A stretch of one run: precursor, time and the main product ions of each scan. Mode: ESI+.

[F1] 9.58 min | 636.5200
107.0460: 47
133.1052: 45
138.0918: 35
150.0918: 83
162.1299: 48
163.1142: 125
165.1277: 69
181.1210: 71
190.1233: 395
191.1083: 34
191.1297: 57
192.1397: 188
193.1460: 90
208.1316: 50
218.1174: 140
236.1296: 237
246.1115: 113
264.1254: 999
265.0892: 84
265.1253: 79
282.1354: 43
535.3538: 35

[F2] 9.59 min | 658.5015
111.1196: 14
209.0744: 13
225.0788: 19
227.0954: 14
239.0872: 15
265.1339: 17
309.1854: 12
319.2204: 13
322.1259: 22
354.1899: 13
357.2253: 18
416.2430: 15
434.2512: 113
435.2554: 18
544.3577: 12
545.3699: 15
546.3785: 221
547.3776: 100
547.4393: 14
548.3805: 33
656.4832: 35
658.4995: 999

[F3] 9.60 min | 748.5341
98.0615: 115
149.1306: 115
227.0845: 118
228.0991: 153
358.2260: 151
396.2764: 131
408.3433: 133
464.2666: 104
572.3987: 114
576.3859: 223
577.3818: 128
577.4659: 120
616.4522: 141
637.4119: 142
666.5289: 300
667.5357: 132
685.5262: 156
688.5071: 452
689.5098: 259
744.5479: 244
746.5376: 223
748.5268: 999

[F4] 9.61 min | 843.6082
119.0877: 60
134.0607: 61
176.9502: 61
217.1035: 95
245.0747: 74
265.1140: 65
294.1724: 60
296.2687: 63
323.1749: 76
347.1917: 79
364.1827: 104
402.2048: 61
609.7361: 64
613.3710: 60
622.2250: 79
650.4771: 63
761.5921: 94
762.5936: 102
783.5892: 242
784.5932: 101
841.5591: 74
843.6068: 999

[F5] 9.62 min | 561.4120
135.1131: 139
145.0984: 128
151.0187: 148
177.0926: 143
184.0605: 176
195.1364: 142
198.1452: 123
225.0286: 169
230.0974: 137
276.7002: 147
293.2310: 137
297.0546: 121
337.1637: 460
338.1617: 202
339.1772: 126
345.0334: 121
357.2368: 230
449.2879: 926
450.2946: 123
559.3643: 243
559.4644: 156
561.4105: 999

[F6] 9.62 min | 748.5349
163.1098: 112
200.0924: 206
221.1965: 114
251.0898: 111
295.1786: 116
312.1415: 112
411.3615: 113
555.3956: 101
576.4250: 99
577.3954: 124
633.4010: 95
662.5474: 96
666.5246: 150
684.9897: 99
688.3996: 115
688.5081: 449
689.5272: 180
699.9744: 99
744.5304: 130
745.2247: 166
745.5445: 140
748.5349: 999

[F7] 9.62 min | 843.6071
109.0328: 60
177.0946: 91
249.0632: 72
258.2345: 58
261.1783: 57
323.1558: 85
358.2209: 68
374.7830: 56
437.3011: 64
533.3509: 73
601.4108: 57
675.4338: 64
677.4428: 56
732.4808: 103
732.5364: 58
761.6078: 246
762.5073: 59
783.5835: 299
784.5956: 101
785.5939: 99
812.5407: 68
843.6056: 999

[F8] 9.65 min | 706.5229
173.0907: 134
177.0871: 924
178.0859: 97
193.1201: 107
265.1754: 513
266.1790: 164
280.1475: 104
336.2143: 136
337.2339: 243
425.3300: 123
437.2690: 93
438.2895: 143
449.3381: 94
482.2736: 103
492.3308: 105
550.4142: 230
563.5018: 109
594.4176: 239
595.3986: 123
703.5577: 99
704.5046: 132
706.5238: 999

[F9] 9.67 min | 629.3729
177.1608: 78
205.0802: 68
228.1426: 71
239.1100: 82
253.1071: 52
262.0959: 65
265.2473: 74
303.1883: 66
327.2649: 56
342.2306: 83
458.3558: 58
473.2003: 53
479.1605: 77
487.2735: 105
497.2774: 77
519.3240: 86
537.0147: 59
558.4933: 54
625.3401: 80
626.0107: 75
627.4692: 86
629.3779: 999

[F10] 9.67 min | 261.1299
129.0664: 156
135.0591: 196
169.0910: 208
173.0857: 135
181.0756: 97
201.8792: 84
205.0961: 137
261.1291: 999

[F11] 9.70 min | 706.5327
107.0844: 91
115.9626: 110
117.0354: 93
134.1033: 89
177.0858: 519
193.1193: 191
265.1713: 165
270.1419: 97
288.1081: 134
290.2072: 89
323.1862: 108
337.2362: 210
338.2366: 97
355.0702: 201
436.2792: 184
438.3040: 110
451.3694: 89
493.3590: 114
564.5017: 114
591.4671: 89
594.3859: 142
706.5231: 999

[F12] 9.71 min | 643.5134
177.0881: 999
178.0857: 83
191.1024: 54
193.0820: 37
193.1191: 780
194.1165: 76
209.1499: 42
249.1366: 40
265.1815: 60
317.2121: 27
337.1660: 46
337.2319: 421
337.2717: 82
338.2358: 105
339.2343: 52
353.2586: 59
409.2930: 31
497.3477: 105
497.3781: 135
498.3225: 43
498.3690: 36
548.9088: 28

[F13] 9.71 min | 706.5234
95.0903: 484
123.0546: 516
177.0819: 731
178.0959: 580
181.1260: 484
191.0132: 376
234.1163: 400
251.2076: 356
262.1325: 412
265.1790: 887
280.1609: 432
306.1288: 368
434.3692: 392
474.3251: 540
482.2725: 687
520.3342: 456
550.4088: 695
551.3801: 432
594.3705: 555
594.4150: 999
595.3906: 376
704.5350: 464

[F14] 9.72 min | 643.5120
149.1470: 15
176.9881: 14
177.0899: 999
178.0873: 102
179.1015: 37
191.1060: 75
193.1222: 540
194.1217: 56
209.1494: 26
235.1554: 16
242.1054: 15
315.1335: 14
337.2390: 398
338.2399: 51
338.2659: 47
339.2473: 27
351.2450: 17
353.2658: 25
409.2930: 46
497.3863: 152
498.4101: 16
558.8522: 15

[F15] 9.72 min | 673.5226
177.0883: 999
178.0920: 65
178.8745: 47
179.0984: 59
188.0788: 36
193.1210: 259
194.1189: 48
209.0953: 41
235.1721: 64
249.1463: 64
265.1754: 293
266.1809: 107
337.2385: 328
338.2423: 139
354.2708: 36
427.3485: 50
497.3753: 67
558.3832: 41
573.4989: 37
629.3760: 74
670.5014: 65
671.5029: 38

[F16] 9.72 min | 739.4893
109.1017: 57
123.1115: 51
140.0725: 40
167.9930: 45
179.1774: 41
193.1162: 40
217.2083: 40
235.1011: 37
294.2119: 39
309.1301: 70
345.9729: 49
350.7337: 58
411.3708: 49
455.1784: 50
567.3184: 57
576.4394: 38
623.3937: 44
624.3940: 47
701.4262: 89
702.4373: 50
736.8170: 37
739.4945: 999

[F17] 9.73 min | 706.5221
135.1177: 155
157.1245: 80
177.0902: 86
190.1249: 87
195.0010: 70
226.0790: 76
262.1507: 72
318.2082: 116
324.1562: 76
344.1816: 74
372.1893: 70
408.2076: 79
418.2508: 116
424.2318: 77
551.4300: 73
576.3746: 85
594.4043: 87
594.5731: 70
595.3965: 73
596.9238: 87
703.4496: 88
706.5246: 999

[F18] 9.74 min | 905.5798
95.0815: 93
149.1409: 103
494.2300: 89
521.2600: 102
565.2596: 77
567.2564: 239
568.2889: 80
587.2813: 110
591.2578: 86
617.4353: 84
626.2731: 245
627.2754: 776
628.2714: 233
629.3002: 81
631.2590: 172
714.3883: 79
735.4848: 94
902.0917: 122
902.5961: 99
903.1569: 78
903.5999: 90
905.5822: 999

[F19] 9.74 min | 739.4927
97.0995: 95
128.0687: 70
188.1046: 79
197.0864: 77
251.1379: 71
306.1999: 76
378.2425: 76
511.1584: 70
513.2719: 128
575.4180: 74
576.4408: 79
599.5447: 80
623.3923: 207
623.4397: 77
624.3969: 107
679.4442: 182
680.4772: 81
701.4439: 208
702.4340: 108
736.6127: 74
737.4661: 111
739.4839: 999

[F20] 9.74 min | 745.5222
165.1652: 142
173.1314: 157
194.9941: 169
239.0555: 143
263.1229: 209
275.1966: 175
306.1580: 138
306.2417: 157
309.1312: 149
309.1746: 344
318.2260: 164
415.9995: 145
561.3885: 143
633.3806: 185
701.4023: 330
701.4329: 266
702.4379: 271
741.4994: 159
742.4854: 143
742.5312: 164
743.4798: 192
745.5151: 999

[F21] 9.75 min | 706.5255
179.1761: 84
219.2118: 95
233.1163: 81
249.1820: 95
262.1395: 153
290.1499: 110
334.2012: 106
344.1880: 89
362.2014: 264
389.2922: 91
407.3306: 94
408.1970: 150
409.2600: 86
418.2482: 114
427.0730: 82
474.3140: 125
521.3306: 101
594.3967: 610
595.4087: 168
703.5018: 85
704.5221: 131
706.5248: 999

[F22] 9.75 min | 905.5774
323.1539: 226
349.1934: 270
479.2332: 239
567.2156: 320
567.2751: 491
568.2529: 506
581.2095: 233
582.4028: 236
593.2869: 260
626.2881: 540
627.2932: 999
628.2896: 538
629.2802: 328
631.2570: 338
632.2698: 226
662.2908: 236
757.5699: 220
902.1058: 661
902.5641: 246
902.6203: 506
903.1016: 352
903.6158: 472

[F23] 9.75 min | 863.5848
193.0543: 67
229.2094: 69
255.0029: 60
266.0720: 67
291.0884: 82
293.1034: 170
295.0868: 57
311.1110: 139
392.1725: 65
445.0903: 58
554.0092: 85
593.4200: 55
691.5175: 74
693.4706: 60
761.6370: 60
801.5922: 60
803.5476: 101
804.5776: 164
860.6356: 58
861.5563: 65
861.5945: 73
863.5833: 999

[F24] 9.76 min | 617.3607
97.0656: 69
219.1754: 999
219.2134: 71
220.1679: 128
221.1609: 53
291.1086: 97
307.1386: 111
333.1225: 317
334.1191: 60
335.1108: 59
336.1216: 175
349.1313: 58
351.1241: 387
352.1307: 60
415.9740: 66
450.2267: 63
475.1917: 127
475.9998: 57
477.2722: 57
477.9903: 135
540.0148: 332
558.0161: 60

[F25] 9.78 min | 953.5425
149.0583: 94
159.0791: 161
163.1148: 176
206.1212: 117
286.2401: 94
408.2143: 82
415.1750: 362
416.1777: 93
510.2784: 80
563.2249: 999
564.2385: 197
565.2472: 87
586.4625: 85
619.2853: 785
620.2831: 215
675.3574: 456
676.3450: 354
711.2945: 142
731.4121: 479
732.4038: 173
732.4396: 122
734.4374: 99

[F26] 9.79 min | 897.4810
149.0345: 81
149.0588: 165
159.0790: 80
160.0913: 88
163.1068: 113
187.0941: 85
219.1770: 91
231.1003: 73
415.1684: 162
433.7137: 111
471.2338: 86
563.2260: 999
564.2297: 383
565.2440: 94
619.2816: 553
620.2857: 298
675.3508: 606
676.3710: 318
677.3656: 139
729.2813: 125
731.4025: 104
733.4123: 77

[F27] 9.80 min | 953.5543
149.0619: 116
150.0629: 185
163.1124: 163
205.1197: 198
214.0959: 142
219.0804: 170
265.1371: 121
415.1673: 279
471.2334: 375
563.2198: 999
564.2217: 405
565.2333: 117
619.2856: 985
620.2809: 444
675.3522: 864
676.3546: 472
711.2701: 131
729.2531: 152
730.2913: 231
731.4041: 365
732.4214: 312
935.5389: 111

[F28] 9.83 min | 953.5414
107.0456: 166
149.0582: 268
163.1126: 398
205.1263: 203
268.1216: 106
415.1765: 545
513.2504: 183
527.3062: 104
563.2286: 999
564.2286: 542
565.2613: 137
619.2906: 268
620.2975: 398
621.2939: 125
675.3554: 405
676.3550: 391
711.2858: 115
712.2782: 127
729.2830: 187
731.4202: 512
732.4200: 256
898.5731: 78

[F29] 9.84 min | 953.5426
107.0473: 136
121.0990: 116
163.1125: 372
206.1278: 110
415.1793: 163
445.1784: 114
471.2389: 155
528.2891: 107
563.2286: 999
564.2178: 356
619.2946: 748
620.2906: 194
621.3095: 132
675.3569: 552
676.3216: 116
711.2566: 107
729.2845: 107
730.2891: 124
731.4128: 599
732.4103: 189
767.3395: 195
795.5197: 106

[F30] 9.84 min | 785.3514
107.0493: 433
124.0816: 121
149.0747: 104
163.1102: 164
169.0742: 109
171.0814: 112
219.1737: 498
225.1138: 110
309.2815: 109
335.1972: 113
415.1877: 280
416.1775: 223
416.2957: 101
471.2374: 129
481.1784: 156
534.9885: 144
563.2318: 999
564.2231: 118
600.4897: 113
619.3210: 199
783.1935: 125
783.5428: 235

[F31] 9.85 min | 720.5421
149.0841: 178
149.1324: 208
205.1899: 169
234.1359: 301
252.1149: 173
280.1684: 324
294.1650: 162
324.1427: 230
337.2243: 183
370.2383: 171
391.2562: 185
392.2723: 358
452.2972: 999
453.3000: 201
564.4246: 821
565.4422: 358
566.4112: 237
567.3246: 171
608.4097: 527
609.4074: 401
610.4165: 224
706.7365: 224

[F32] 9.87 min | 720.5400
100.0607: 85
234.1446: 91
278.1411: 152
279.1494: 75
281.1527: 115
344.2610: 92
346.2810: 71
392.2756: 230
452.2994: 357
453.2949: 173
503.0961: 80
548.4058: 103
549.3940: 82
564.4276: 172
565.4197: 105
566.4467: 76
608.4254: 257
609.4161: 134
610.4250: 105
621.4794: 75
660.5396: 79
720.5385: 999

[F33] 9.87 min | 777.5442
198.9281: 51
205.0883: 58
222.0862: 48
223.0652: 49
239.0957: 84
250.0774: 84
265.0742: 78
267.0860: 364
285.0947: 80
289.1374: 54
299.0575: 117
332.1013: 70
339.1396: 57
341.1628: 53
355.0730: 113
365.1595: 62
664.4113: 80
665.4184: 64
717.5316: 147
718.4807: 51
775.5300: 412
777.5501: 999

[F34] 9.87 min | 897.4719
107.0484: 370
163.1153: 453
205.1219: 261
211.1428: 153
267.1211: 132
270.1497: 129
287.1545: 123
290.1771: 113
298.1398: 161
362.1609: 508
415.1805: 402
436.2417: 110
539.2369: 379
540.2330: 112
563.2262: 999
564.2349: 402
619.2825: 685
620.2994: 167
675.3614: 498
676.3618: 182
702.3748: 133
712.2668: 141

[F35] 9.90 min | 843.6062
164.1178: 158
219.1716: 166
233.0766: 110
249.1156: 189
277.1609: 151
323.1236: 103
379.2104: 101
383.2765: 101
457.1848: 123
472.2476: 106
487.3096: 107
563.2241: 278
565.2430: 122
566.2674: 110
571.3833: 110
619.2984: 217
654.5919: 121
671.4694: 158
783.5757: 500
784.5884: 267
839.6454: 228
843.6144: 999

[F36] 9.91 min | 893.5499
156.9809: 65
271.1762: 51
322.0741: 60
332.1316: 59
344.1433: 45
362.1754: 179
380.1459: 50
407.2045: 71
436.1971: 73
506.3419: 60
539.1041: 51
539.2379: 999
540.1953: 114
540.2483: 404
541.2570: 114
546.3644: 67
611.2297: 56
614.2908: 66
615.2653: 125
616.2665: 69
889.5753: 49
893.5581: 226

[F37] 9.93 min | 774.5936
119.9297: 150
194.0900: 155
203.0782: 203
219.1776: 546
221.1058: 161
249.1205: 159
267.0773: 637
285.0838: 184
349.2389: 155
350.2350: 162
355.0538: 237
497.3513: 169
510.3353: 162
511.3615: 999
512.3400: 390
551.2042: 159
553.3969: 303
555.4168: 235
556.4264: 196
568.4372: 186
689.4840: 161
704.4839: 164

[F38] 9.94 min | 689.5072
165.0808: 310
220.2051: 185
242.0683: 174
253.2010: 209
261.1548: 285
265.1660: 239
300.1670: 176
353.1089: 293
365.3257: 236
403.2226: 163
465.2460: 399
466.2322: 280
575.7025: 182
577.3239: 461
577.3770: 999
578.3815: 318
592.2647: 195
640.9575: 223
663.3029: 168
685.5327: 244
686.8185: 190
687.5411: 206

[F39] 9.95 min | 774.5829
109.1008: 166
163.1113: 135
203.1405: 161
219.1753: 381
220.1727: 174
293.1963: 237
294.1961: 130
300.0608: 148
306.2095: 214
391.2932: 110
432.2033: 104
467.2196: 121
497.3444: 248
511.3553: 999
512.3673: 626
513.3965: 205
555.4203: 367
556.4293: 325
568.4214: 195
647.4532: 116
731.0041: 110
772.5513: 107

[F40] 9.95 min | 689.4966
121.0653: 165
149.0546: 142
173.0783: 143
220.1856: 130
257.0767: 109
265.0408: 105
382.3108: 114
407.3022: 112
420.2604: 130
465.2214: 301
466.1784: 135
518.3663: 105
547.4713: 117
577.3656: 999
578.3777: 471
578.4237: 140
579.3884: 176
589.5509: 119
609.0333: 123
650.9057: 97
672.8163: 135
687.1841: 112

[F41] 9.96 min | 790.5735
177.0401: 111
235.1026: 102
238.0367: 109
307.1869: 111
348.1923: 109
352.1878: 109
426.2207: 102
437.3000: 120
448.2407: 113
478.3303: 104
548.4021: 192
549.4062: 161
562.3011: 118
675.4797: 176
678.4507: 103
679.4503: 123
786.5794: 218
787.6178: 171
787.6785: 121
788.5709: 120
788.6307: 198
790.5771: 999

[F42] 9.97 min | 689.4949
115.0700: 36
133.1003: 28
175.9971: 26
181.0795: 27
221.1184: 27
239.2283: 24
269.0947: 27
282.2895: 34
310.1579: 25
342.2318: 26
408.3892: 29
420.2584: 29
465.2426: 58
466.2471: 84
570.4501: 27
577.3715: 262
578.3362: 43
579.3872: 45
608.9172: 25
645.5011: 29
645.6219: 28
689.4915: 999

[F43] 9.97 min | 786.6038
150.0688: 228
185.0578: 204
186.9457: 199
201.0904: 260
219.1711: 223
433.2195: 194
479.3038: 248
548.3863: 204
560.3233: 218
562.3255: 287
563.2172: 336
596.2651: 204
601.2501: 221
614.4701: 196
641.9264: 194
672.4297: 260
674.4547: 881
675.4543: 295
677.4498: 209
727.9586: 228
782.6157: 231
784.5687: 999

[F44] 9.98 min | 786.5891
137.9525: 66
192.1676: 55
206.1289: 62
218.9485: 59
242.9288: 57
273.1515: 67
275.1631: 54
319.1487: 78
331.1959: 59
407.3437: 62
548.4336: 63
674.3986: 103
674.4409: 206
674.4850: 97
675.4930: 105
678.4769: 75
784.1240: 56
784.4453: 78
784.5275: 119
784.5693: 169
784.6185: 132
786.6003: 999

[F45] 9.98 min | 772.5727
96.0217: 186
138.0362: 162
192.1514: 211
194.0998: 160
207.1468: 228
265.0952: 354
267.1461: 179
293.1698: 246
309.1923: 149
321.2224: 263
322.2297: 156
335.2044: 420
335.2526: 154
364.2680: 152
391.2140: 199
391.2886: 999
392.3007: 474
393.3177: 211
498.3527: 194
575.4814: 243
605.4986: 166
758.7319: 188

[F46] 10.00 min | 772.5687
153.0591: 109
166.0958: 169
176.1530: 145
207.1320: 209
208.1469: 119
219.1729: 160
222.1532: 207
223.1711: 118
254.1467: 119
335.2189: 273
349.2305: 111
378.2668: 95
391.2781: 818
392.2797: 251
512.3559: 173
519.3703: 173
521.3913: 101
534.4111: 122
575.4298: 111
576.3546: 97
770.9692: 95
772.5723: 999

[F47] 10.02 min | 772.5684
166.0959: 111
175.1383: 111
184.0811: 190
194.9995: 177
207.1311: 126
209.1159: 129
222.1056: 122
222.1540: 118
235.1005: 112
239.2401: 112
245.1846: 115
261.0425: 134
274.2584: 149
335.2219: 435
336.1594: 114
349.2368: 237
391.2844: 339
426.3314: 112
519.3646: 148
582.4707: 118
768.1371: 116
772.5668: 999

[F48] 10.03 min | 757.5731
161.0898: 37
181.1208: 48
184.0782: 77
282.9093: 41
306.2036: 43
373.2753: 42
432.2332: 97
480.3860: 38
516.3019: 39
534.9726: 39
538.3881: 37
543.3947: 45
544.3546: 70
598.5059: 37
602.4453: 40
645.4363: 122
646.4474: 43
647.4118: 39
690.0156: 51
691.5082: 106
692.5968: 45
757.5679: 999

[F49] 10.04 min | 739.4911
97.0998: 34
126.1380: 46
186.1330: 31
211.1424: 34
217.1668: 32
233.1303: 53
240.9957: 31
242.1306: 66
258.2321: 38
263.2421: 33
299.0674: 44
303.1731: 31
391.2500: 65
392.2660: 44
509.3302: 30
575.5237: 41
651.5217: 48
682.2655: 36
683.5884: 37
735.5692: 42
736.5810: 44
739.4918: 999

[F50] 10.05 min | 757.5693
226.1603: 20
306.1972: 19
320.1069: 21
335.2204: 25
431.2465: 129
432.2372: 58
471.3170: 21
511.0893: 22
514.3391: 21
515.3124: 34
515.3795: 34
516.3807: 40
517.3842: 22
545.3714: 21
616.0344: 20
644.4280: 21
645.4446: 112
646.4438: 70
647.4360: 31
691.5176: 19
754.5449: 23
757.5709: 999

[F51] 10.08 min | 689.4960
166.0964: 19
169.0550: 17
195.0581: 17
224.0668: 22
241.0706: 27
275.9904: 18
353.1146: 29
403.2545: 28
441.3796: 26
465.2455: 157
466.2481: 41
467.2640: 33
468.2647: 19
577.3634: 418
578.3817: 146
579.2877: 16
579.3888: 189
580.3874: 57
633.4332: 24
686.1107: 17
686.5103: 18
689.4964: 999

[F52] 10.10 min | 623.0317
206.9674: 51
289.9448: 75
291.9415: 66
331.9598: 112
333.9510: 60
336.9493: 51
351.9597: 76
393.9724: 264
395.9693: 49
413.9742: 107
415.9713: 233
416.9516: 49
455.9898: 213
457.9845: 59
475.9957: 278
477.9885: 305
478.9846: 62
495.9953: 49
540.0049: 999
541.0060: 195
558.0170: 325
623.0328: 975

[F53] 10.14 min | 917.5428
114.0570: 88
405.1495: 89
418.2188: 82
473.1975: 90
480.2699: 75
487.2192: 141
501.2289: 80
503.2117: 70
529.2228: 420
530.2378: 75
561.2211: 82
562.2371: 75
589.2420: 999
589.3224: 70
590.2474: 243
591.2570: 72
599.9745: 77
675.1796: 73
675.2778: 225
676.3216: 92
915.6577: 122
917.5505: 362

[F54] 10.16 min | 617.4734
147.0667: 329
173.0020: 314
185.1312: 269
203.1314: 379
205.0516: 431
292.9276: 272
353.9535: 420
393.9930: 363
425.1253: 303
447.2573: 269
455.9823: 348
457.9952: 299
504.3549: 462
505.3642: 371
506.3407: 280
540.0054: 295
558.0155: 397
573.3577: 329
574.3459: 333
579.3484: 310
615.5258: 424
617.4743: 999

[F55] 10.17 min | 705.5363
110.1066: 181
148.1234: 184
165.0787: 182
180.0687: 159
188.1067: 179
245.1171: 238
279.2065: 191
281.1474: 193
286.1404: 603
304.1508: 506
305.1632: 177
322.1308: 172
322.1749: 213
325.2122: 170
350.1662: 360
434.2903: 181
462.3020: 352
463.2823: 325
639.4772: 222
659.3801: 163
703.5114: 405
705.5258: 999

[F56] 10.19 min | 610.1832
147.0655: 147
149.0452: 299
167.0552: 317
168.0510: 81
221.0857: 414
225.0392: 165
239.0994: 180
266.9956: 238
268.0042: 85
281.0522: 257
285.0120: 354
299.0623: 356
300.0624: 118
333.2052: 84
355.0670: 999
356.0698: 275
357.0695: 157
400.9912: 209
401.9756: 94
415.0428: 188
416.0314: 91
420.9981: 103

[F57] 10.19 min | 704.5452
190.1235: 382
217.1257: 160
261.1800: 169
276.1587: 334
286.1436: 858
304.1563: 710
305.1574: 243
309.1380: 176
322.1639: 999
332.1500: 183
350.1562: 389
351.1605: 228
388.2896: 236
434.2947: 549
435.2955: 244
462.2862: 641
463.2853: 210
480.2973: 263
591.3752: 196
591.4311: 211
592.3967: 163
704.5401: 517

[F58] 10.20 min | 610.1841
147.0656: 113
149.0426: 154
167.0536: 159
221.0821: 203
225.0437: 122
239.0959: 369
240.0969: 108
266.9996: 270
281.0514: 153
282.0530: 75
285.0080: 305
286.0054: 94
287.0044: 74
299.0587: 218
355.0701: 999
356.0711: 304
357.0666: 215
400.9867: 148
401.9828: 125
415.0338: 117
418.9953: 78
419.9940: 78

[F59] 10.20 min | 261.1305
143.0768: 103
172.9852: 91
194.8714: 74
215.8897: 167
259.1721: 129
261.1305: 999

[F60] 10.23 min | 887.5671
267.0732: 128
455.3584: 142
481.3882: 171
533.2706: 282
534.2776: 128
535.2632: 128
590.2457: 163
592.2735: 513
592.3466: 147
593.2824: 469
594.2748: 667
594.3565: 154
595.2673: 142
609.2744: 247
671.1705: 131
685.6443: 133
721.0135: 147
859.1458: 156
870.5808: 184
885.6492: 150
885.7247: 143
887.5725: 999

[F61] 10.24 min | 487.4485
117.9566: 98
141.0697: 103
143.0838: 124
158.9670: 74
219.9934: 101
265.2312: 91
291.1866: 167
301.9266: 86
364.3026: 80
388.1997: 43
405.9544: 95
423.1031: 92
485.3551: 67
487.4506: 999

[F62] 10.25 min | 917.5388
327.2397: 131
397.3035: 126
425.9494: 179
480.3712: 174
520.2304: 153
530.3079: 159
533.2363: 152
547.2250: 164
550.2672: 142
551.2599: 139
552.2307: 148
561.2214: 232
589.2111: 131
621.2351: 999
622.2399: 502
623.2506: 172
627.8239: 172
638.2643: 175
639.2441: 320
640.2403: 281
837.5869: 133
899.5620: 186

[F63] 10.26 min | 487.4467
115.9577: 113
167.1030: 133
185.0922: 53
205.9326: 91
255.9843: 82
293.8160: 45
302.3167: 100
311.1177: 85
381.1525: 88
400.1472: 83
431.2355: 81
485.2419: 62
485.3588: 42
485.3816: 57
487.4426: 999

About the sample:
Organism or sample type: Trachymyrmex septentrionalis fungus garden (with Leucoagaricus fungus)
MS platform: maXis
Study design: Fungus gardens of the ant Trachymyrmex septentrionalis were collected from colonies at several sites and extracted with dichloromethane-methanol. The study is a survey of fungus garden chemistry by LC-MS/MS, with solvent blanks and standard mixes as controls.
Material: fungus garden
Latitude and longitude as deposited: 30.46 N, 84.38 W
Setting: Florida (colony collection site)
Extract: dichloromethane-methanol 2:1
Health: healthy
Method: UPLC C18 reversed phase, maXis Q-TOF, ESI positive
Data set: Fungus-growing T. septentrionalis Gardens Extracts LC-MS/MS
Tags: Trachymyrmex septentrionalis
Repository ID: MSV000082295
